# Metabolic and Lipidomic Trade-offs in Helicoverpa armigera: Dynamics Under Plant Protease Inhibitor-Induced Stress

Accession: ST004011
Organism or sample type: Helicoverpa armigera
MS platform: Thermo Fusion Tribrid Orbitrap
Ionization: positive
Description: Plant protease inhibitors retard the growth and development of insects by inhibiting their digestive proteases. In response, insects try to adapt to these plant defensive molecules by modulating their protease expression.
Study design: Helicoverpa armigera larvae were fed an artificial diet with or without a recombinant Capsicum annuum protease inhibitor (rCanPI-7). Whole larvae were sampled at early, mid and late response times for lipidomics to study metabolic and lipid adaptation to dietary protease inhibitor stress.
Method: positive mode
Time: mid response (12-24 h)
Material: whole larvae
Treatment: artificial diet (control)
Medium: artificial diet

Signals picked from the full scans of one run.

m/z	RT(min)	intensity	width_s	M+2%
478.3856	1.81	3.6e5	11	-
806.5471	1.81	3.4e5	9	-
458.2635	1.81	3.2e5	16	-
506.2608	1.81	2.9e5	16	-
422.3237	1.81	2.9e5	13	-
476.2555	1.81	2.5e5	16	-
408.3921	1.81	2.1e5	26	-
504.2686	1.81	1.7e5	20	-
525.2879	1.81	1.4e5	20	-
1061.5749	1.81	1.3e5	16	-
543.3117	1.81	1.3e5	14	-
514.2215	1.81	9.0e4	18	-
340.2821	1.81	8.1e4	24	-
844.5620	1.81	7.4e4	7	-
947.5862	1.81	7.3e4	9	-
555.3499	1.81	7.2e4	33	-
995.5044	1.81	6.4e4	16	-
390.2615	1.81	6.4e4	13	-
336.3084	1.81	5.9e4	20	-
986.6227	1.81	5.5e4	7	-
860.5233	1.81	5.5e4	18	-
410.3237	1.81	5.4e4	13	-
344.3135	1.84	3.3e5	11	-
445.2436	1.84	2.9e5	13	-
528.3022	1.84	2.4e5	13	-
362.3239	1.84	1.2e5	9	-
299.2560	1.84	1.2e5	13	-
437.3710	1.84	9.1e4	11	-
1065.5330	1.84	7.5e4	14	-
318.3254	1.84	7.2e4	7	-
544.2762	1.84	6.7e4	9	-
832.5401	1.84	6.3e4	9	-
1017.4871	1.84	6.2e4	18	-
984.5520	1.84	5.6e4	7	-
1024.6398	1.84	5.4e4	11	-
355.2222	1.84	5.0e4	9	-
286.2357	1.84	4.6e4	13	-
784.5807	1.84	4.5e4	18	-
509.2841	1.87	4.0e5	20	-
395.2280	1.87	3.6e5	11	-
371.3243	1.87	2.1e5	9	-
328.3187	1.87	2.0e5	20	-
384.3082	1.87	1.1e5	17	-
360.2409	1.87	1.1e5	11	-
600.3736	1.87	1.1e5	13	-
340.2458	1.87	1.0e5	13	-
896.5683	1.87	1.0e5	11	-
878.5434	1.87	9.2e4	11	-
531.2657	1.87	8.9e4	18	-
500.2619	1.87	7.2e4	14	-
393.3060	1.87	6.8e4	7	-
671.4469	1.87	6.4e4	15	-
339.2617	1.87	5.8e4	9	-
358.2696	1.87	4.9e4	9	-
492.2776	1.87	4.9e4	11	-
614.3889	1.87	4.6e4	15	-
455.3336	1.87	4.6e4	13	-
560.2254	1.87	4.2e4	17	-
344.2771	1.90	4.3e5	24	-
608.2900	1.90	2.2e5	22	-
566.2425	1.90	1.9e5	33	-
358.3290	1.90	1.7e5	13	-
588.2252	1.90	1.5e5	33	-
269.2092	1.90	1.0e5	15	-
868.5257	1.90	8.9e4	20	-
473.2634	1.90	8.0e4	22	-
298.2721	1.90	6.2e4	22	-
407.2280	1.90	5.3e4	13	-
758.5652	1.90	5.2e4	22	-
380.3343	1.90	4.5e4	13	-
604.1986	1.90	4.4e4	17	-
472.3604	1.90	4.2e4	13	-
520.2377	1.93	3.1e5	26	-
846.5440	1.93	1.9e5	27	-
267.1701	1.93	1.7e5	11	-
391.2540	1.93	1.7e5	13	-
862.5390	1.93	1.5e5	27	-
832.5622	1.93	1.4e5	7	-
844.5283	1.93	9.5e4	35	-
340.2281	1.93	7.3e4	11	-
409.3954	1.93	5.6e4	24	-
460.2911	1.93	5.3e4	9	-
884.5208	1.93	5.2e4	9	-
910.5725	1.93	5.0e4	7	-
404.2535	1.93	4.5e4	9	-
326.2667	1.93	4.4e4	20	-
369.2722	1.96	7.1e5	15	-
532.2767	1.96	5.7e5	9	-
316.2824	1.96	4.3e5	15	-
488.3090	1.96	1.7e5	24	-
491.2736	1.96	1.6e5	20	-
395.2877	1.96	1.3e5	13	-
969.5884	1.96	1.1e5	9	-
494.3415	1.96	1.0e5	8	-
464.2741	1.96	1.0e5	17	-
360.2720	1.96	8.6e4	17	-
656.2117	1.96	8.5e4	18	-
401.2359	1.96	8.4e4	9	-
365.2272	1.96	8.3e4	13	-
490.3251	1.96	8.1e4	17	-
